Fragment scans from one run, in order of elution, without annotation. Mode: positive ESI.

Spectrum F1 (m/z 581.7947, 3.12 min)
581.796 Th / 999, 532.262 Th / 642, 532.758 Th / 425, 433.193 Th / 221, 523.757 Th / 201, 171.150 Th / 200, 535.273 Th / 195, 467.739 Th / 192, 482.723 Th / 161, 509.744 Th / 136

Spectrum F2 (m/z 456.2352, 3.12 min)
136.077 Th / 999, 235.145 Th / 279, 120.083 Th / 161, 219.154 Th / 103, 344.182 Th / 90, 325.172 Th / 80, 236.151 Th / 62, 384.230 Th / 57, 407.210 Th / 56, 393.192 Th / 53

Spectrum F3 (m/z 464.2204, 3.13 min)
407.678 Th / 999, 408.179 Th / 669, 464.216 Th / 310, 86.097 Th / 234, 408.681 Th / 155, 333.150 Th / 148, 358.144 Th / 131, 350.146 Th / 78, 136.077 Th / 64, 409.185 Th / 57

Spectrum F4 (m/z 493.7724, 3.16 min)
116.071 Th / 999, 136.077 Th / 635, 337.227 Th / 548, 155.081 Th / 378, 217.136 Th / 317, 245.130 Th / 306, 365.223 Th / 293, 235.148 Th / 279, 263.139 Th / 248, 183.150 Th / 237

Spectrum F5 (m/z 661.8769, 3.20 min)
245.115 Th / 999, 86.097 Th / 243, 120.083 Th / 239, 496.316 Th / 220, 397.242 Th / 213, 297.189 Th / 105, 185.165 Th / 99, 84.046 Th / 94, 583.341 Th / 88, 380.231 Th / 87

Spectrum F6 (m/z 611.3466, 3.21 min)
245.114 Th / 999, 583.323 Th / 246, 246.117 Th / 174, 455.267 Th / 157, 296.198 Th / 144, 395.270 Th / 126, 197.129 Th / 125, 86.098 Th / 124, 342.184 Th / 93, 169.135 Th / 76

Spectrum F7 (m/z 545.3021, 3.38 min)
229.155 Th / 999, 173.131 Th / 572, 201.122 Th / 293, 383.224 Th / 281, 136.079 Th / 262, 286.177 Th / 235, 265.097 Th / 223, 86.097 Th / 221, 337.222 Th / 221, 217.138 Th / 204

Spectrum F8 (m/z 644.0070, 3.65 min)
644.013 Th / 999, 344.185 Th / 558, 583.325 Th / 296, 227.105 Th / 253, 314.187 Th / 181, 584.337 Th / 181, 101.073 Th / 148, 247.135 Th / 146, 392.738 Th / 123, 377.199 Th / 120

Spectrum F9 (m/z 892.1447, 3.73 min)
245.112 Th / 999, 583.326 Th / 445, 246.114 Th / 286, 344.181 Th / 250, 227.102 Th / 218, 695.385 Th / 218, 243.140 Th / 186, 827.418 Th / 183, 410.092 Th / 160, 851.859 Th / 160

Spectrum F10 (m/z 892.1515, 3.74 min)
245.113 Th / 999, 583.316 Th / 513, 683.400 Th / 220, 584.322 Th / 206, 344.185 Th / 173, 101.071 Th / 155, 453.241 Th / 153, 454.253 Th / 150, 772.397 Th / 150, 120.083 Th / 148

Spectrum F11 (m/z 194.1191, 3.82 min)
135.045 Th / 999, 107.053 Th / 250, 136.050 Th / 151, 194.122 Th / 151, 184.964 Th / 121, 110.976 Th / 111, 98.060 Th / 106, 109.074 Th / 104, 118.955 Th / 94, 120.085 Th / 94

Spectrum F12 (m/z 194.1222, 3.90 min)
135.046 Th / 999, 107.050 Th / 722, 170.966 Th / 106, 158.032 Th / 104, 140.074 Th / 92, 110.960 Th / 90, 133.015 Th / 83, 158.926 Th / 77, 194.125 Th / 71, 122.020 Th / 67

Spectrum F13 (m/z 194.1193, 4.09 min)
135.046 Th / 999, 107.051 Th / 533, 136.050 Th / 127, 194.117 Th / 111, 169.135 Th / 71, 158.959 Th / 60, 77.036 Th / 54, 176.020 Th / 51, 117.968 Th / 48, 165.076 Th / 44

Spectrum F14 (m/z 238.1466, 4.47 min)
178.123 Th / 999, 148.080 Th / 301, 238.147 Th / 190, 136.117 Th / 186, 137.105 Th / 150, 160.954 Th / 108, 160.923 Th / 93, 131.005 Th / 91, 105.073 Th / 78, 109.090 Th / 78

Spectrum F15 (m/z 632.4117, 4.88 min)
355.264 Th / 999, 465.254 Th / 271, 356.267 Th / 270, 373.274 Th / 239, 447.243 Th / 179, 431.276 Th / 125, 466.258 Th / 76, 374.277 Th / 70, 483.265 Th / 60, 357.267 Th / 44

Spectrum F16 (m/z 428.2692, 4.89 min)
355.264 Th / 999, 356.267 Th / 251, 245.155 Th / 61, 357.270 Th / 48, 213.165 Th / 46, 373.276 Th / 39, 337.251 Th / 38, 199.149 Th / 32, 227.181 Th / 31

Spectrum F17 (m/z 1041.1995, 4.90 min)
632.410 Th / 999, 855.526 Th / 764, 632.912 Th / 729, 373.275 Th / 627, 633.412 Th / 426, 856.531 Th / 365, 355.265 Th / 338, 817.582 Th / 289, 818.585 Th / 165, 374.277 Th / 164

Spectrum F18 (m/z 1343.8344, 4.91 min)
839.563 Th / 999, 840.566 Th / 511, 431.278 Th / 325, 841.570 Th / 130, 432.280 Th / 71

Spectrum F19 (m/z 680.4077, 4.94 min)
355.265 Th / 999, 373.275 Th / 186, 356.265 Th / 174, 410.266 Th / 84, 437.275 Th / 79, 410.757 Th / 73, 465.250 Th / 65, 337.260 Th / 62, 429.229 Th / 61, 483.267 Th / 61

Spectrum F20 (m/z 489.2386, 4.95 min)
465.250 Th / 999, 431.278 Th / 906, 453.266 Th / 788, 447.246 Th / 698, 483.253 Th / 327, 80.949 Th / 273, 433.238 Th / 253, 429.230 Th / 199, 432.278 Th / 190, 449.291 Th / 183

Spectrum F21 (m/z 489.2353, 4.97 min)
465.257 Th / 999, 447.244 Th / 861, 453.261 Th / 589, 80.948 Th / 370, 466.255 Th / 300, 429.229 Th / 263, 431.269 Th / 252, 337.251 Th / 204, 454.266 Th / 151, 432.276 Th / 142

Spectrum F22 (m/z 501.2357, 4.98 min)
453.256 Th / 999, 454.261 Th / 339, 445.210 Th / 118, 471.274 Th / 115, 427.195 Th / 110, 455.273 Th / 83, 435.244 Th / 72, 187.155 Th / 67, 253.108 Th / 67, 456.752 Th / 64

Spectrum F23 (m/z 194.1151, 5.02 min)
135.045 Th / 999, 107.050 Th / 523, 136.049 Th / 205, 194.118 Th / 140, 128.056 Th / 71, 144.018 Th / 63, 128.962 Th / 59, 154.072 Th / 56, 124.060 Th / 52, 138.023 Th / 52

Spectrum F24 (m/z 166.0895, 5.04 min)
84.960 Th / 999, 103.053 Th / 272, 123.088 Th / 164, 120.082 Th / 160, 94.077 Th / 143, 125.083 Th / 134, 98.063 Th / 120, 135.015 Th / 108, 84.083 Th / 106, 82.055 Th / 98

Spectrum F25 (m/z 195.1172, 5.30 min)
135.045 Th / 999, 107.050 Th / 518, 136.046 Th / 127, 108.054 Th / 120, 168.944 Th / 67, 148.104 Th / 60, 107.006 Th / 52, 84.959 Th / 51, 105.047 Th / 51, 161.044 Th / 51

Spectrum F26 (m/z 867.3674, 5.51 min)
453.167 Th / 999, 454.167 Th / 246, 455.173 Th / 246, 435.246 Th / 48, 736.189 Th / 48, 491.270 Th / 46, 226.955 Th / 44, 456.166 Th / 44, 460.057 Th / 43, 393.190 Th / 42

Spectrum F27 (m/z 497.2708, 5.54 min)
437.194 Th / 999, 83.061 Th / 954, 124.991 Th / 238, 438.195 Th / 208, 98.975 Th / 181, 239.108 Th / 125, 155.001 Th / 109, 226.898 Th / 106, 220.931 Th / 97, 186.017 Th / 91

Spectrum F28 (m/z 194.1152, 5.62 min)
135.045 Th / 999, 107.051 Th / 710, 90.906 Th / 107, 180.096 Th / 107, 98.988 Th / 88, 124.103 Th / 84, 167.076 Th / 82, 135.069 Th / 77, 136.046 Th / 77, 146.103 Th / 75

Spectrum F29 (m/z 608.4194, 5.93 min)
357.279 Th / 999, 358.284 Th / 274, 449.260 Th / 215, 431.246 Th / 128, 467.267 Th / 114, 450.259 Th / 59, 432.253 Th / 46, 359.286 Th / 41, 339.267 Th / 37

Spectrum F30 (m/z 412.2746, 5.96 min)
357.281 Th / 999, 358.288 Th / 183, 147.119 Th / 104, 215.180 Th / 93, 395.223 Th / 69, 135.115 Th / 68, 247.170 Th / 65, 275.203 Th / 63, 229.167 Th / 58, 163.153 Th / 57

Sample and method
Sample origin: Cutibacterium acnes
Acquired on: maXis
Preparation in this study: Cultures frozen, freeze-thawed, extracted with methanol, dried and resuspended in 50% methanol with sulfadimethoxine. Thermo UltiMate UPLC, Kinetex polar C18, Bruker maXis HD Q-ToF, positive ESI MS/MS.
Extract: methanol
Time: 72 h anaerobic incubation
Method: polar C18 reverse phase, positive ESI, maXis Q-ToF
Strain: Propionibacterium acnes HL027PA2
Medium: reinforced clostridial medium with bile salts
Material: bacterial culture
Title: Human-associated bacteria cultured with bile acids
